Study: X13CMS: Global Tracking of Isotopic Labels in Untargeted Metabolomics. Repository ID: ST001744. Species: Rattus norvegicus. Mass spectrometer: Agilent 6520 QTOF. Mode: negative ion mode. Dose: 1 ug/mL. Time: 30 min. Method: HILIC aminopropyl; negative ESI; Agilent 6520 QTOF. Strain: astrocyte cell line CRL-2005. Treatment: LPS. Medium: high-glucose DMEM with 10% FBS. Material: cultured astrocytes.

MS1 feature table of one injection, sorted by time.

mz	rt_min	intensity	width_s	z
843.630	19.89	3.1e3	60	-
812.666	19.89	3.0e3	26	-
755.708	19.89	2.9e3	30	-
863.807	19.89	2.9e3	30	-
897.687	19.89	2.7e3	32	-
593.028	19.89	2.5e3	37	-
147.065	19.90	9.7e3	68	-
453.070	19.90	5.2e3	56	-
806.832	19.90	3.8e3	40	-
1064.740	19.90	3.5e3	39	-
570.984	19.90	2.6e3	45	-
1124.692	19.90	2.4e3	29	-
395.113	19.92	5.8e3	43	-
894.717	19.92	4.1e3	35	-
693.822	19.92	3.7e3	84	1
891.848	19.92	3.3e3	28	-
726.800	19.92	2.8e3	47	-
430.029	19.92	2.8e3	34	-
862.821	19.92	2.3e3	11	-
867.712	19.92	2.3e3	38	-
838.730	19.93	1.0e4	52	-
342.979	19.93	1.0e4	90	-
291.129	19.93	5.9e3	64	-
781.767	19.93	4.3e3	35	-
805.842	19.93	3.9e3	32	-
864.793	19.93	3.6e3	40	-
952.762	19.93	2.8e3	11	-
919.837	19.93	2.7e3	22	-
807.815	19.93	2.7e3	11	-
1060.896	19.93	2.4e3	10	-
344.980	19.95	7.5e3	83	-
751.785	19.95	4.2e3	79	1
477.115	19.95	3.8e3	71	-
511.026	19.95	3.8e3	66	-
748.870	19.95	3.5e3	18	-
597.075	19.95	3.5e3	29	-
835.818	19.95	3.3e3	26	-
691.836	19.95	3.2e3	52	-
1000.952	19.95	3.1e3	27	-
893.783	19.95	2.8e3	21	-
481.161	19.95	2.4e3	20	-
719.893	19.95	2.4e3	7	-
950.814	19.96	6.1e3	34	-
608.892	19.96	4.4e3	48	-
804.842	19.96	4.0e3	24	-
998.957	19.96	3.7e3	26	-
539.118	19.96	3.6e3	22	-
692.833	19.96	3.6e3	39	-
716.969	19.96	3.2e3	15	-
568.981	19.96	3.0e3	21	-
776.940	19.96	3.0e3	13	-
1010.764	19.96	3.0e3	34	-
717.906	19.96	2.9e3	29	-
833.859	19.96	2.6e3	12	-
719.818	19.96	2.6e3	7	-
545.947	19.96	2.6e3	35	-
688.914	19.96	2.6e3	28	-
1118.861	19.96	2.5e3	22	-
1060.884	19.96	2.4e3	20	-
433.020	19.96	2.4e3	24	-
780.771	19.98	1.2e4	46	-
602.900	19.98	1.1e4	37	1
888.866	19.98	8.0e3	30	1
782.763	19.98	7.6e3	46	-
660.859	19.98	6.9e3	40	1
287.019	19.98	5.8e3	92	-
1008.774	19.98	5.3e3	39	-
828.910	19.98	4.6e3	28	1
285.095	19.98	3.3e3	49	-
605.902	19.98	3.3e3	40	-
947.825	19.98	3.2e3	26	-
860.882	19.98	3.1e3	24	-
861.874	19.98	3.0e3	20	-
513.025	19.98	2.7e3	68	-
802.918	19.98	2.6e3	18	-
897.690	19.98	2.4e3	21	-
628.940	19.98	2.4e3	54	-
227.197	19.98	2.3e3	10	-
722.812	20.00	1.2e4	40	-
548.938	20.00	9.6e3	36	1
830.907	20.00	9.3e3	25	1
948.821	20.00	8.5e3	31	-
724.799	20.00	6.7e3	22	-
666.832	20.00	5.5e3	18	-
714.990	20.00	5.4e3	26	-
892.846	20.00	4.9e3	11	-
770.949	20.00	4.6e3	25	-
1058.912	20.00	4.3e3	25	1
101.071	20.00	4.3e3	78	-
655.034	20.00	4.1e3	28	-
746.878	20.00	4.1e3	31	-
723.805	20.00	4.1e3	33	-
886.872	20.00	3.3e3	35	-
944.844	20.00	2.8e3	23	-
382.884	20.00	2.6e3	49	-
841.693	20.00	2.5e3	7	-
167.045	20.00	2.5e3	54	-
940.998	20.00	2.4e3	17	-
772.948	20.01	7.9e3	27	1
721.816	20.01	5.0e3	40	-
892.832	20.01	4.6e3	35	-
712.990	20.01	4.2e3	29	-
747.881	20.01	4.0e3	29	-
750.796	20.01	3.9e3	42	-
1174.829	20.01	2.5e3	27	-
719.866	20.01	2.4e3	6	-
922.757	20.01	2.3e3	25	-
204.022	20.03	1.1e4	82	-
778.777	20.03	9.3e3	49	1
1006.779	20.03	6.3e3	38	1
666.848	20.03	5.8e3	15	-
1004.787	20.03	4.9e3	35	1
718.818	20.03	4.4e3	37	-
657.031	20.03	4.0e3	28	-
777.849	20.03	3.6e3	23	-
1114.874	20.03	3.0e3	29	-
833.872	20.03	2.8e3	12	-
808.752	20.03	2.7e3	24	-
946.827	20.04	6.7e3	34	-
490.979	20.04	4.7e3	37	-
834.845	20.04	4.2e3	5	-
1056.915	20.04	3.7e3	27	-
949.817	20.04	3.7e3	30	-
718.894	20.04	3.5e3	24	-
749.795	20.04	3.2e3	13	-
547.943	20.04	3.0e3	41	-
109.040	20.04	2.8e3	48	-
808.767	20.04	2.7e3	14	-
771.951	20.04	2.5e3	14	-
918.843	20.04	2.4e3	24	-
695.752	20.04	2.4e3	8	-
489.985	20.04	2.3e3	34	-
896.690	20.06	6.8e3	54	-
1116.871	20.06	3.4e3	28	-
1066.732	20.06	3.3e3	39	-
550.933	20.06	2.9e3	36	-
1074.541	20.06	2.6e3	26	-
801.926	20.06	2.4e3	20	-
923.754	20.06	2.3e3	32	-
264.972	20.07	5.8e3	66	-
842.700	20.07	4.1e3	11	-
775.864	20.07	3.2e3	34	-
1072.558	20.07	2.8e3	69	-
783.685	20.07	2.8e3	11	-
836.740	20.09	7.5e3	52	-
1014.600	20.09	6.1e3	63	-
1016.586	20.09	4.7e3	60	-
663.857	20.09	3.9e3	38	-
263.978	20.09	3.2e3	43	-
667.765	20.09	2.5e3	40	-
811.718	20.09	2.4e3	17	-
322.930	20.10	1.0e4	58	-
865.789	20.10	2.6e3	28	-
753.745	20.10	2.5e3	12	-
665.834	20.10	2.5e3	10	-
898.680	20.12	5.7e3	54	-
1012.607	20.12	5.3e3	61	-
839.726	20.12	3.6e3	60	-
304.060	20.12	3.0e3	62	-
837.754	20.12	2.9e3	11	-
784.755	20.12	2.9e3	17	-
871.623	20.12	2.7e3	50	-
752.768	20.12	2.6e3	8	-
725.726	20.14	3.3e3	22	-
98.967	20.14	3.1e3	129	-
755.698	20.14	2.7e3	15	-
666.686	20.15	3.5e3	29	-
288.064	20.15	2.7e3	58	-
870.626	20.15	2.5e3	15	-
556.759	20.17	8.6e3	75	-
840.723	20.17	8.0e3	53	-
498.801	20.17	7.4e3	71	-
894.704	20.17	4.1e3	14	-
1018.550	20.17	3.0e3	26	-
930.567	20.17	2.5e3	26	-
812.672	20.17	2.4e3	17	-
119.036	20.18	4.8e3	99	-
440.843	20.18	4.7e3	75	-
880.524	20.18	3.3e3	26	-
754.707	20.18	3.3e3	63	-
900.672	20.20	3.8e3	22	-
814.656	20.20	2.7e3	53	-
550.768	20.21	7.5e3	68	-
784.600	20.21	4.4e3	22	-
876.526	20.21	3.2e3	48	-
698.659	20.21	3.1e3	18	-
901.588	20.21	2.5e3	20	-
695.748	20.21	2.4e3	16	-
224.024	20.21	2.4e3	22	-
668.685	20.23	9.1e3	78	1
846.549	20.23	6.2e3	38	-
729.636	20.23	4.2e3	77	-
872.607	20.23	2.8e3	29	-
756.650	20.23	2.6e3	10	-
695.759	20.23	2.5e3	15	-
492.810	20.25	1.0e4	74	-
788.588	20.25	9.0e3	41	-
608.727	20.25	4.6e3	69	-
903.515	20.25	3.7e3	27	-
934.486	20.25	3.3e3	34	-
610.724	20.26	1.2e4	70	1
786.598	20.26	9.0e3	72	-
614.717	20.26	8.0e3	71	-
758.618	20.26	4.3e3	70	-
700.654	20.26	4.1e3	33	-
932.517	20.26	2.9e3	39	-
753.727	20.26	2.4e3	7	-
730.633	20.28	1.0e4	76	-
699.658	20.28	4.2e3	81	-
616.715	20.28	3.8e3	76	-
759.615	20.28	3.8e3	34	1
935.484	20.28	3.3e3	18	-
731.626	20.28	3.1e3	60	-
874.536	20.28	2.9e3	21	-
261.053	20.29	9.3e3	151	1
900.524	20.29	5.8e3	41	-
1080.379	20.29	4.4e3	41	1
845.552	20.29	3.7e3	18	-
875.523	20.29	3.4e3	36	-
558.755	20.29	3.2e3	88	-
727.640	20.29	3.1e3	19	-
965.451	20.29	2.5e3	17	-
902.517	20.31	1.1e4	85	-
908.494	20.31	6.4e3	84	-
880.509	20.31	4.6e3	8	-
882.520	20.31	4.6e3	26	-
1140.334	20.31	4.2e3	42	-
160.007	20.31	3.2e3	133	-
847.531	20.31	3.2e3	10	-
850.493	20.31	3.0e3	10	-
933.495	20.31	3.0e3	31	-
844.559	20.32	5.5e3	37	-
787.594	20.32	4.4e3	36	-
1022.419	20.32	4.0e3	40	-
676.577	20.32	3.4e3	9	-
963.465	20.32	3.3e3	29	-
1142.326	20.32	3.0e3	27	-
698.667	20.32	2.9e3	17	-
1134.367	20.32	2.4e3	10	-
728.638	20.34	1.2e4	77	-
726.643	20.34	7.4e3	77	-
732.612	20.34	5.9e3	7	-
884.521	20.34	4.1e3	42	-
964.461	20.34	4.1e3	26	-
792.576	20.34	3.3e3	23	-
877.493	20.34	3.1e3	12	-
701.619	20.34	3.1e3	10	-
1024.407	20.34	3.0e3	19	-
876.504	20.34	2.9e3	11	-
907.457	20.34	2.9e3	9	-
174.087	20.35	9.8e3	37	-
848.520	20.35	4.4e3	7	-
793.491	20.35	3.2e3	9	-
1076.414	20.35	2.6e3	12	-
962.469	20.37	5.1e3	40	-
1138.340	20.37	4.6e3	43	-
263.049	20.37	4.3e3	70	-
960.476	20.37	3.1e3	21	-
1018.444	20.37	2.7e3	6	-
965.423	20.37	2.4e3	7	-
677.566	20.37	2.4e3	10	-
96.968	20.39	9.1e3	146	-
1020.426	20.39	4.0e3	28	1
234.885	20.39	3.9e3	86	-
879.448	20.39	3.9e3	54	-
877.471	20.39	3.0e3	41	-
1432.131	20.39	2.5e3	39	-
703.573	20.40	4.7e3	49	-
1078.389	20.40	4.0e3	39	-
1136.344	20.40	3.9e3	32	-
1082.370	20.40	3.6e3	40	-
734.620	20.40	2.7e3	28	-
374.846	20.40	2.4e3	62	-
886.518	20.40	2.4e3	45	-
675.586	20.42	4.9e3	28	-
733.543	20.42	4.5e3	44	-
702.574	20.42	4.1e3	29	-
643.622	20.42	3.5e3	46	-
818.489	20.42	2.9e3	41	-
732.600	20.43	5.6e3	7	-
704.564	20.43	5.3e3	36	-
645.611	20.43	4.8e3	47	-
880.490	20.43	4.3e3	8	-
850.468	20.43	3.7e3	10	-
851.465	20.43	3.5e3	21	-
905.483	20.43	2.9e3	16	-
1018.427	20.43	2.6e3	24	-
1084.336	20.43	2.3e3	17	-
849.474	20.45	4.0e3	18	-
210.063	20.45	3.7e3	35	-
878.478	20.45	3.5e3	8	-
735.458	20.45	2.5e3	10	-
819.488	20.46	4.1e3	41	-
822.473	20.46	3.6e3	23	-
705.555	20.46	3.3e3	11	-
647.604	20.46	3.2e3	55	-
673.592	20.48	4.8e3	44	-
644.611	20.48	4.4e3	52	-
849.467	20.48	3.7e3	27	-
909.417	20.48	3.3e3	33	-
1024.393	20.48	3.0e3	13	-
102.056	20.48	3.0e3	37	-
791.481	20.50	5.4e3	68	-
646.603	20.50	4.1e3	27	-
735.538	20.50	2.5e3	27	-
820.482	20.51	4.6e3	44	-
821.478	20.51	4.2e3	45	-
706.555	20.51	2.4e3	38	-
881.424	20.53	3.0e3	15	-
910.443	20.54	2.8e3	7	-
1113.285	20.54	2.3e3	50	1
674.586	20.56	5.3e3	17	-
648.523	20.56	5.0e3	12	-
731.552	20.56	3.6e3	40	-
676.578	20.56	3.6e3	20	-
851.456	20.56	3.1e3	11	-
852.425	20.56	2.8e3	10	1
134.900	20.56	2.6e3	12	-
210.926	20.57	2.8e3	8	-
907.431	20.59	3.0e3	25	-
967.378	20.59	2.6e3	27	-
734.538	20.61	3.8e3	20	-
787.479	20.61	2.7e3	9	-
910.420	20.62	3.0e3	7	-
852.409	20.62	3.0e3	5	-
674.575	20.64	4.6e3	8	-
705.545	20.64	3.2e3	8	-
881.405	20.64	2.7e3	9	-
968.335	20.67	3.1e3	22	-
793.447	20.68	4.6e3	42	-
675.574	20.68	3.6e3	13	-
646.576	20.68	3.1e3	8	-
824.413	20.68	2.6e3	11	-
679.501	20.70	3.4e3	55	-
732.624	20.73	3.2e3	23	-
851.449	20.73	2.7e3	6	-
74.961	20.73	2.7e3	82	-
823.422	20.75	2.9e3	7	-
910.402	20.75	2.6e3	8	-
738.456	20.76	5.1e3	57	1
672.649	20.78	3.6e3	8	-
649.524	20.79	5.9e3	54	-
795.425	20.79	4.7e3	51	-
788.546	20.79	3.1e3	8	-
884.357	20.79	2.5e3	46	-
682.499	20.79	2.4e3	62	-
798.412	20.81	1.0e4	63	-
674.579	20.81	3.7e3	13	-
676.507	20.82	6.7e3	54	-
706.484	20.82	3.8e3	54	-
707.483	20.82	3.7e3	37	-
508.620	20.82	3.7e3	65	-
883.367	20.82	3.0e3	19	-
650.521	20.84	4.9e3	53	-
789.479	20.84	4.6e3	61	-
735.465	20.84	4.0e3	47	-
646.599	20.84	2.8e3	25	-
616.549	20.86	5.6e3	60	-
680.499	20.86	5.6e3	56	-
617.548	20.86	4.3e3	50	-
970.296	20.86	3.8e3	58	-
1030.250	20.86	2.8e3	49	-
740.455	20.86	2.6e3	59	-
843.499	20.86	2.6e3	52	-
330.751	20.87	9.3e3	66	-
736.462	20.87	6.4e3	56	-
766.437	20.87	3.8e3	52	-
787.473	20.87	3.2e3	58	-
764.440	20.87	2.8e3	50	-
853.389	20.87	2.4e3	9	-
648.526	20.89	6.2e3	52	-
556.594	20.89	5.4e3	68	-
765.439	20.89	3.5e3	52	-
651.521	20.89	3.5e3	54	-
624.537	20.89	2.6e3	64	-
822.433	20.89	2.4e3	7	-
620.542	20.90	1.1e4	58	-
800.411	20.90	5.0e3	65	-
592.561	20.90	3.6e3	50	-
972.290	20.90	3.3e3	49	-
882.361	20.92	3.1e3	40	-
839.502	20.92	3.0e3	62	-
825.397	20.92	2.8e3	33	-
763.443	20.92	2.3e3	48	-
709.479	20.93	2.5e3	55	-
593.560	20.93	2.5e3	52	-
618.545	20.95	1.1e4	59	-
448.665	20.95	6.3e3	61	-
590.565	20.95	5.7e3	56	-
912.338	20.95	3.0e3	46	1
622.540	20.96	6.5e3	59	-
589.567	20.96	5.4e3	51	-
677.506	20.96	3.8e3	39	-
1028.255	20.96	3.1e3	54	-
823.407	20.96	3.0e3	27	-
881.358	20.98	2.8e3	11	-
621.541	21.00	4.6e3	55	-
841.501	21.00	3.1e3	58	-
797.420	21.00	3.0e3	55	-
678.502	21.01	7.6e3	55	-
